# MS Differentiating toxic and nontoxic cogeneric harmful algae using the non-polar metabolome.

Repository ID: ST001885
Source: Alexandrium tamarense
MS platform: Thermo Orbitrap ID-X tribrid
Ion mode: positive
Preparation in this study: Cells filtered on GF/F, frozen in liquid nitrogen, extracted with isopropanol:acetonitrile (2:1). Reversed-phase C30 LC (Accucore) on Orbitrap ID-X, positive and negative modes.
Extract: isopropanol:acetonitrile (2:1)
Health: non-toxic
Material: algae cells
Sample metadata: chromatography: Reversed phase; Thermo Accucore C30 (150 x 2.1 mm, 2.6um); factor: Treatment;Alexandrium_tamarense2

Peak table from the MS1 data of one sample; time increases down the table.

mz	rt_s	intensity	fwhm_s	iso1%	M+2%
1062.833	399	2.6e6	4	68	26
906.718	399	1.9e6	2	-	-
1076.849	399	1.4e6	4	78	34
854.687	399	1.3e6	7	58	-
1369.821	399	1.2e6	3	68	38
492.405	399	1.1e6	11	-	-
1386.848	399	1.1e6	4	69	-
992.755	400	4.1e6	3	66	8
903.563	400	3.1e6	5	68	21
1582.138	400	1.4e6	3	107	64
730.598	400	1.4e6	4	59	-
618.525	400	9.7e5	3	46	-
862.713	400	6.7e5	4	76	28
688.588	401	1.8e6	4	54	-
898.713	401	1.7e6	7	61	-
1099.709	401	1.4e6	3	66	19
1026.797	401	9.1e5	4	75	-
974.781	401	7.4e5	4	49	-
802.656	401	7.0e5	12	50	-
756.614	401	7.0e5	3	53	-
901.548	401	6.7e5	3	61	-
830.630	401	4.3e6	3	57	13
910.713	401	1.9e6	4	56	-
1120.769	401	1.9e6	4	62	18
598.577	401	1.5e6	3	42	-
910.692	401	1.3e6	3	-	-
882.718	401	1.2e6	3	-	-
806.687	401	1.1e6	2	64	-
1228.910	401	1.1e6	2	52	-
934.692	401	1.0e6	3	55	-
906.260	402	4.3e6	3	75	41
894.661	402	2.0e6	4	61	26
952.739	402	1.6e6	3	73	25
887.616	402	1.0e6	3	-	-
976.739	402	1.0e6	3	74	-
966.755	402	8.6e5	3	-	-
911.617	402	7.6e5	3	-	-
990.755	402	7.1e5	3	74	-
948.729	403	3.0e6	8	66	24
994.722	403	1.4e6	3	69	21
872.698	403	9.4e5	8	-	-
954.718	403	9.1e5	4	66	-
928.703	403	7.2e5	14	62	-
806.630	403	2.0e6	3	54	17
974.673	403	1.9e6	6	86	-
1332.913	403	1.7e6	3	82	32
1799.290	404	2.5e6	3	136	96
1774.129	404	1.0e6	3	99	69
989.692	404	9.2e5	3	30	-
988.689	404	8.9e5	5	-	-
1824.450	404	8.3e5	2	-	-
593.598	404	2.7e6	3	32	-
909.551	404	1.6e6	4	77	-
680.703	404	1.0e6	4	64	-
694.719	404	9.8e5	4	48	-
884.698	404	7.9e5	3	66	-
936.786	405	2.8e6	4	59	26
950.802	405	2.3e6	4	47	27
664.588	405	1.6e6	4	55	-
909.659	405	1.1e6	3	-	-
1047.818	405	9.8e5	3	61	-
1761.402	405	8.5e5	2	137	70
1118.787	405	4.4e6	3	75	26
812.698	405	4.1e6	4	63	20
892.724	405	3.5e6	4	62	16
962.802	405	1.7e6	3	65	-
1020.738	405	9.4e5	3	64	-
1004.791	405	6.9e5	4	76	-
1094.787	406	4.9e6	3	70	27
1382.929	406	3.0e6	3	93	48
976.818	406	1.6e6	4	50	-
694.577	406	1.1e6	6	47	-
1068.844	406	8.4e5	8	71	-
1218.860	406	6.8e5	3	-	-
870.661	406	2.5e6	4	69	-
887.616	406	2.2e6	3	57	-
804.672	406	1.9e6	4	60	-
952.739	407	4.8e6	3	78	27
966.755	407	2.8e6	3	71	-
906.740	407	1.2e6	3	68	-
880.724	407	1.0e6	3	74	-
820.644	407	7.5e5	3	-	-
960.708	408	3.5e6	3	67	-
937.632	408	3.5e6	3	65	-
974.744	408	3.2e6	7	65	19
978.755	408	3.1e6	3	69	-
856.703	408	2.3e6	13	63	-
924.729	408	1.7e6	13	81	-
992.770	408	1.7e6	3	85	-
913.632	408	1.1e6	4	-	-
950.781	408	1.0e6	4	73	-
988.739	408	1.0e6	3	51	-
719.559	408	9.5e5	4	60	-
846.293	408	7.8e5	3	-	-
740.640	408	7.1e5	3	38	48
885.658	408	7.1e5	4	71	-
988.818	408	2.5e6	3	74	-
896.677	408	1.8e6	3	83	-
944.755	408	1.7e6	4	63	-
1282.898	408	1.6e6	3	69	27
959.688	408	1.0e6	3	78	-
1014.833	408	9.0e5	4	80	-
968.734	408	7.3e5	7	50	-
915.748	409	2.0e6	3	39	-
792.606	409	1.1e6	6	58	-
976.796	409	1.1e6	8	-	-
807.625	409	8.7e5	3	-	-
806.621	409	8.7e5	8	-	-
722.527	409	7.0e5	4	51	-
926.745	409	2.1e6	4	59	26
848.698	409	1.2e6	5	61	-
1149.758	409	1.1e6	3	68	49
762.625	409	9.1e5	6	51	-
822.719	409	8.5e5	3	-	-
1001.800	409	7.1e5	7	-	-
917.579	410	4.6e6	4	58	18
1170.818	410	2.2e6	3	82	39
977.763	410	1.5e6	4	-	-
976.760	410	1.5e6	6	-	-
909.550	410	1.5e6	4	56	-
1214.894	410	1.4e6	3	92	-
874.714	410	1.1e6	6	-	-
955.700	410	1.0e6	6	75	-
1775.132	410	1.0e6	3	52	-
1020.823	410	8.4e5	5	88	-
1008.765	410	8.2e5	5	77	-
1064.849	410	7.3e5	4	73	-
1044.771	410	4.8e6	3	63	32
884.734	410	3.4e6	3	75	27
911.674	410	2.0e6	4	56	-
579.535	410	1.8e6	2	44	-
994.771	410	1.5e6	3	74	-
936.677	410	1.0e6	2	-	-
1506.089	410	7.8e5	3	145	-
1174.055	410	7.0e5	3	71	-
537.572	411	4.0e6	3	41	-
619.527	411	3.9e6	3	38	-
1216.065	411	2.7e6	2	99	36
1211.110	411	2.6e6	2	84	27
764.640	411	2.3e6	3	42	80
640.588	411	2.3e6	3	56	-
624.593	411	1.2e6	3	-	-
806.687	411	8.1e5	10	-	-
1006.807	411	7.5e5	3	85	-
860.729	411	6.9e5	6	-	-
912.708	411	1.8e6	3	-	-
624.677	411	1.4e6	4	47	-
1070.787	411	1.4e6	4	54	-
834.682	411	1.2e6	3	62	-
638.692	411	1.0e6	4	40	-
1007.289	411	8.2e5	3	69	-
968.770	412	3.4e6	4	71	26
889.632	412	2.5e6	3	56	27
956.734	412	2.0e6	11	61	-
1026.776	412	1.9e6	6	70	-
872.677	412	1.9e6	4	75	-
870.740	412	1.7e6	3	51	-
954.776	412	1.0e6	3	66	-
961.769	412	9.8e5	8	-	-
1802.338	412	8.6e5	2	-	-
977.800	412	8.2e5	8	-	-
939.647	413	3.8e6	4	62	-
1054.828	413	2.6e6	7	65	20
1148.801	413	1.9e6	4	77	29
902.745	413	1.7e6	7	-	-
1002.767	413	1.7e6	6	28	-
980.770	413	1.6e6	3	-	-
846.661	413	1.0e6	4	50	-
173.449	413	9.5e5	13	-	-
990.755	413	9.3e5	3	91	-
1851.351	413	8.9e5	2	112	87
1308.913	413	8.5e5	8	78	-
1000.796	413	8.2e5	9	-	-
553.519	414	4.1e6	3	38	-
962.723	414	3.8e6	4	69	-
860.676	414	2.4e6	2	56	15
876.729	414	2.3e6	4	56	-
654.640	414	2.1e6	3	50	-
1178.866	414	1.2e6	3	83	36
1146.818	414	1.0e6	3	-	-
946.692	414	9.2e5	3	65	-
900.765	414	9.1e5	4	59	-
1080.844	414	8.4e5	6	89	-
920.792	414	7.9e5	3	-	-
855.669	414	7.3e5	4	-	-
886.713	414	7.0e5	6	71	-
640.624	414	4.8e6	3	44	-
916.739	414	2.8e6	3	71	-
1002.812	414	2.1e6	6	72	-
952.796	414	1.6e6	3	47	-
820.646	414	1.5e6	4	74	-
837.601	414	1.5e6	3	59	-
826.714	414	1.0e6	4	-	-
827.717	414	9.7e5	3	-	-
750.559	414	7.8e5	15	-	-
858.661	415	4.2e6	4	65	-
1381.929	415	1.4e6	4	88	54
986.772	415	1.2e6	4	-	-
1010.781	415	1.1e6	8	-	-
1016.828	415	1.1e6	5	96	-
1096.802	415	9.7e5	4	-	-
830.687	415	4.4e6	7	51	-
908.734	415	3.1e6	13	59	-
960.765	415	1.7e6	5	-	-
903.748	415	1.1e6	7	-	-
890.687	415	8.8e5	4	58	-
1166.866	415	7.6e5	3	62	-
808.645	415	7.3e5	6	-	-
1014.755	416	1.7e6	3	69	28
923.566	416	3.5e6	3	56	21
834.719	416	3.2e6	2	56	-
1772.150	416	3.0e6	3	92	64
900.729	416	2.9e6	7	71	-
893.556	416	2.4e6	3	60	-
331.284	416	2.4e6	3	17	-
937.689	416	2.4e6	3	76	20
173.448	416	1.0e6	3	-	-
313.274	416	9.5e5	4	-	-
835.642	416	7.6e5	4	70	-
780.629	416	7.5e5	8	78	-
631.564	416	6.8e5	5	-	-
898.692	417	2.0e6	3	77	-
744.593	417	1.7e6	2	35	-
988.689	417	1.2e6	4	93	-
1192.881	417	1.2e6	3	75	34
889.632	417	1.2e6	3	-	-
981.774	417	8.6e5	7	-	-
839.674	417	7.9e5	5	40	-
995.789	417	7.7e5	8	-	-
1011.784	417	7.3e5	10	-	-
926.745	417	2.6e6	8	74	26
982.750	417	2.4e6	9	87	-
860.735	417	2.1e6	3	49	19
872.676	417	2.0e6	5	60	22
1006.783	417	1.9e6	4	-	-
954.755	417	1.7e6	3	-	-
889.702	417	1.4e6	3	-	-
1078.901	417	9.2e5	3	-	-
915.648	417	8.0e5	4	86	-
1345.952	417	7.8e5	4	83	44
994.786	417	7.5e5	4	-	-
1178.917	417	6.9e5	4	59	-
1002.705	417	6.7e5	4	-	-
1044.802	418	1.4e6	3	94	31
1008.765	418	9.3e5	6	56	-
810.719	418	9.2e5	3	31	-
948.708	419	3.6e6	3	81	24
941.663	419	2.1e6	6	75	26
965.663	419	2.0e6	4	78	-
1030.786	419	1.9e6	4	85	-
1081.308	419	1.0e6	3	100	74
746.630	419	6.7e5	4	65	-
964.817	419	4.8e6	4	77	25
1054.297	419	4.1e6	3	84	78
626.608	419	4.0e6	4	33	11
1004.849	419	3.4e6	4	80	20
978.833	419	3.3e6	3	56	24
918.755	419	3.2e6	3	62	-
1006.786	419	3.1e6	6	76	-
839.616	419	2.6e6	4	57	19
1020.802	419	2.0e6	7	68	23
1218.948	419	1.6e6	3	75	26
964.739	419	1.2e6	4	-	-
837.658	419	1.0e6	7	-	-
952.760	420	2.5e6	7	53	-
822.661	420	2.3e6	3	37	14
863.696	420	1.4e6	3	31	-
852.729	420	1.2e6	5	43	-
652.624	420	8.4e5	4	-	-
987.785	420	8.0e5	5	-	-
946.771	420	7.2e5	6	-	-
963.705	420	1.8e6	4	74	28
810.661	420	1.0e6	5	60	-
838.661	420	9.7e5	6	-	-
878.745	420	8.8e5	6	56	-
868.703	420	6.8e5	4	60	-
1068.820	421	1.9e6	4	78	-
992.791	421	1.4e6	4	77	-
1042.805	421	1.1e6	4	72	-
1573.967	421	9.9e5	3	93	64
892.703	421	9.2e5	3	73	-
1028.828	421	9.0e5	8	80	-
915.706	421	7.7e5	3	-	-
695.561	421	7.2e5	5	-	-
796.682	421	4.7e6	3	46	14
712.588	421	3.6e6	3	55	13
910.750	421	3.3e6	7	68	21
904.760	421	2.0e6	4	55	17
808.703	421	1.8e6	5	64	36
902.781	421	1.5e6	5	59	-
846.661	421	7.5e5	4	68	-
916.797	421	7.4e5	5	70	-
928.739	421	7.0e5	6	-	-
878.781	421	6.9e5	4	70	-
884.734	422	4.5e6	19	-	-
859.722	422	3.6e6	13	28	-
929.615	422	2.1e6	4	66	25
915.718	422	1.9e6	3	-	-
928.797	422	1.3e6	12	62	-
917.663	422	1.2e6	4	71	-
945.647	422	1.1e6	3	67	-
942.812	422	7.2e5	5	71	-
924.708	422	3.2e6	4	72	21
954.776	422	2.4e6	4	67	16
970.786	422	2.3e6	4	65	-
1004.828	422	7.4e5	8	83	-
928.760	422	6.7e5	8	-	-
956.770	423	3.6e6	4	71	-
982.786	423	3.1e6	4	61	26
996.802	423	1.6e6	4	87	33
918.718	423	1.5e6	5	68	-
1158.818	423	1.2e6	3	78	32
1077.758	423	7.8e5	3	49	-
980.791	423	6.8e5	5	76	-
1046.817	423	3.2e6	3	85	29
885.738	423	2.8e6	14	-	-
967.679	423	2.6e6	4	67	28
989.734	423	2.5e6	3	-	-
697.718	423	1.9e6	3	56	-
898.692	423	1.7e6	4	-	-
991.758	423	1.6e6	3	-	-
1056.802	423	1.2e6	3	61	-
1347.967	423	1.2e6	3	94	51
952.797	423	1.1e6	7	-	-
711.734	423	9.9e5	4	-	-
1606.153	423	9.8e5	3	107	55
836.734	423	8.3e5	4	-	-
756.672	423	7.7e5	3	-	-
861.737	423	7.7e5	3	-	-
742.635	424	3.2e6	3	55	16
882.697	424	1.6e6	3	-	-
990.755	424	1.6e6	4	-	-
784.645	424	1.2e6	6	36	-
876.729	424	1.2e6	7	76	-
945.610	424	1.2e6	3	58	-
991.679	424	8.2e5	4	68	-
772.645	424	7.1e5	4	67	-
862.683	425	3.8e6	4	-	-
1056.821	425	3.4e6	4	69	-
906.755	425	3.0e6	4	50	13
920.771	425	1.4e6	7	-	-
1030.806	425	1.3e6	4	54	-
920.734	425	7.7e5	6	68	-
839.674	425	6.8e5	4	35	-
1050.785	425	4.5e6	3	58	22
841.632	425	1.0e6	7	64	23
888.763	425	1.0e6	7	-	-
810.719	425	9.8e5	5	59	-
1250.881	425	7.7e5	3	-	-
716.619	426	2.9e6	3	44	-
834.719	426	2.1e6	9	-	-
938.781	426	1.3e6	3	66	-
954.812	426	9.8e5	13	89	-
862.713	426	9.2e5	3	61	73
916.603	426	6.6e5	3	-	-
863.674	426	2.0e6	10	51	16
893.663	426	1.7e6	4	59	25
885.589	426	1.6e6	4	82	22
1155.327	426	1.1e6	3	116	84
990.797	426	1.0e6	3	50	-
960.765	426	8.1e5	8	-	-
1082.860	426	8.0e5	4	63	-
932.792	426	7.7e5	4	58	-
1506.122	426	7.7e5	3	126	70
958.786	427	4.4e6	4	72	22
972.801	427	2.9e6	4	70	34
1010.781	427	1.0e6	6	-	-
943.679	427	4.5e6	3	59	27
904.760	427	4.3e6	4	55	16
966.755	427	2.3e6	3	79	-
760.646	427	1.2e6	4	52	-
899.605	427	7.9e5	4	66	-
994.786	427	7.6e5	3	80	-
878.745	428	4.8e6	3	49	27
1012.739	428	3.6e6	4	80	-
929.616	428	2.7e6	4	67	22
950.723	428	1.5e6	4	59	-
916.739	428	1.3e6	5	-	-
794.666	428	1.2e6	3	46	-
647.559	428	1.2e6	3	58	-
1272.128	428	9.6e5	2	71	-
668.619	428	8.6e5	3	43	-
883.700	428	8.1e5	7	63	-
909.716	428	7.5e5	5	73	-
1341.079	428	7.3e5	3	77	-
565.603	428	7.1e5	3	-	-
1267.173	428	7.1e5	3	64	-
1058.817	428	4.3e6	4	84	34
993.694	428	3.1e6	4	62	22
1072.833	428	2.8e6	3	79	34
854.745	428	2.7e6	3	57	16
1016.770	428	1.5e6	4	-	-
932.734	428	1.0e6	4	-	-
921.774	428	1.0e6	8	-	-
173.449	428	9.2e5	19	-	-
1910.432	428	8.4e5	2	-	-
1070.836	429	2.4e6	4	51	-
948.787	429	1.4e6	4	73	-
1299.032	429	6.8e5	5	91	59
1096.852	430	4.7e6	4	72	-
